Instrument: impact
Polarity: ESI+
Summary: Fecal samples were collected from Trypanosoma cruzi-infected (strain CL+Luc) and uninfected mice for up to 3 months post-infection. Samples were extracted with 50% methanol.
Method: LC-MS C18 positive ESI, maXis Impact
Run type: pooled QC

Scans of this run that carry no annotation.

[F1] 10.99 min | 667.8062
(117.0956, 562) (380.2494, 582) (389.2521, 812) (409.2658, 787) (438.2905, 773) (447.2952, 1000) (467.3103, 803) (496.3336, 535) (505.3381, 723) (525.3491, 413) (563.3776, 590) (621.4187, 840)

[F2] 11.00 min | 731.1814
(117.0949, 628) (409.2696, 1000) (417.2708, 653) (438.2897, 582) (446.2884, 870) (447.2995, 701) (562.3710, 747) (563.3721, 735) (621.4193, 648) (679.4609, 640) (682.4706, 872) (682.8052, 660) (729.4889, 745)

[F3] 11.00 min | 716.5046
(117.0951, 210) (233.1783, 123) (380.2413, 121) (395.2490, 136) (438.2932, 161) (447.3001, 174) (453.2972, 129) (496.3269, 137) (511.3373, 138) (525.3494, 126) (621.4216, 128) (667.4591, 406) (667.7941, 434) (668.1280, 374) (668.4625, 165) (696.8071, 210) (697.1454, 125) (713.9823, 506) (714.2334, 813) (714.4873, 1000) (714.7339, 598) (714.9847, 269)

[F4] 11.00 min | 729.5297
(117.0944, 372) (380.2530, 463) (388.2451, 400) (389.2509, 386) (409.2701, 452) (417.2659, 450) (446.2828, 546) (446.7880, 542) (447.2923, 404) (467.3156, 407) (505.3374, 395) (533.3450, 473) (562.3702, 489) (563.3741, 498) (667.7973, 409) (682.1289, 555) (682.4622, 395) (725.8233, 608) (725.9957, 607) (726.1625, 801) (726.4866, 1000) (726.8261, 388)

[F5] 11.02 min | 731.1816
(388.2471, 746) (389.2508, 596) (417.2671, 564) (438.2914, 548) (446.2887, 663) (447.2957, 844) (453.2987, 555) (475.3096, 1000) (504.3291, 654) (505.3392, 557) (533.3487, 821) (562.3654, 665) (563.3829, 656) (679.4587, 620) (682.4641, 564) (682.8032, 612) (729.4878, 698)

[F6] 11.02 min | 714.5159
(389.2522, 330) (438.2895, 466) (447.2982, 330) (453.2964, 622) (467.3013, 308) (477.3058, 371) (505.3372, 289) (511.3375, 309) (511.8386, 285) (540.3618, 569) (621.4224, 294) (651.4380, 400) (667.4588, 817) (667.7914, 800) (668.1280, 613) (668.4596, 408) (679.4612, 434) (709.4651, 468) (711.4812, 948) (711.8228, 1000) (712.1497, 649) (712.4930, 374)

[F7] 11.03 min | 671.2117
(667.4564, 205) (667.7905, 1000) (668.1254, 894) (668.4597, 380) (668.7942, 148) (669.1283, 49) (669.4652, 14)

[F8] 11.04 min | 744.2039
(313.2030, 590) (381.2389, 312) (389.2560, 338) (468.3021, 462) (497.3224, 466) (613.4018, 354) (667.4594, 535) (667.7859, 1000) (668.1274, 780) (668.4672, 302) (679.4602, 364) (716.1540, 590) (716.4963, 636) (717.1622, 524) (717.8249, 410) (725.4906, 351) (729.7184, 321) (740.7380, 446) (740.8379, 659) (740.9908, 581) (741.1668, 524) (741.4949, 564)

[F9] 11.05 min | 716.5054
(117.0945, 307) (380.2451, 227) (395.2545, 230) (409.2700, 370) (424.2743, 279) (438.2872, 314) (447.2955, 215) (453.2962, 363) (467.3122, 301) (477.3002, 239) (482.3117, 257) (511.8397, 272) (667.4571, 455) (667.7966, 377) (668.1262, 359) (668.4605, 257) (679.4621, 262) (713.9792, 675) (714.2339, 1000) (714.4838, 742) (714.7302, 460) (714.9833, 453)

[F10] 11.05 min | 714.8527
(117.0958, 296) (186.1272, 280) (389.2482, 258) (395.2534, 378) (409.2667, 321) (424.2766, 409) (453.2965, 586) (482.3153, 380) (482.8254, 317) (496.3357, 262) (505.3315, 313) (511.3358, 427) (563.3763, 264) (569.3766, 251) (621.4180, 261) (651.4250, 276) (667.4582, 785) (667.7902, 1000) (679.4619, 315) (709.4695, 287) (711.8181, 290) (712.1553, 260)

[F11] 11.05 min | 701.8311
(86.1003, 104) (117.0960, 90) (132.1070, 124) (157.1266, 116) (175.1359, 93) (186.1277, 104) (226.9544, 88) (233.1777, 130) (380.2443, 142) (402.2600, 132) (438.2890, 110) (447.2909, 128) (505.3359, 86) (662.4503, 92) (679.4545, 131) (682.1345, 846) (682.4653, 1000) (682.7869, 404) (683.1351, 152) (698.1190, 92) (699.4899, 121) (699.7267, 123)

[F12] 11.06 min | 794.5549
(467.3051, 294) (657.4297, 241) (667.4514, 663) (668.1279, 436) (716.1595, 556) (716.4846, 1000) (716.8226, 312) (731.1746, 249) (731.4973, 208) (745.5018, 381) (745.8333, 513) (746.1774, 193) (791.5468, 297)
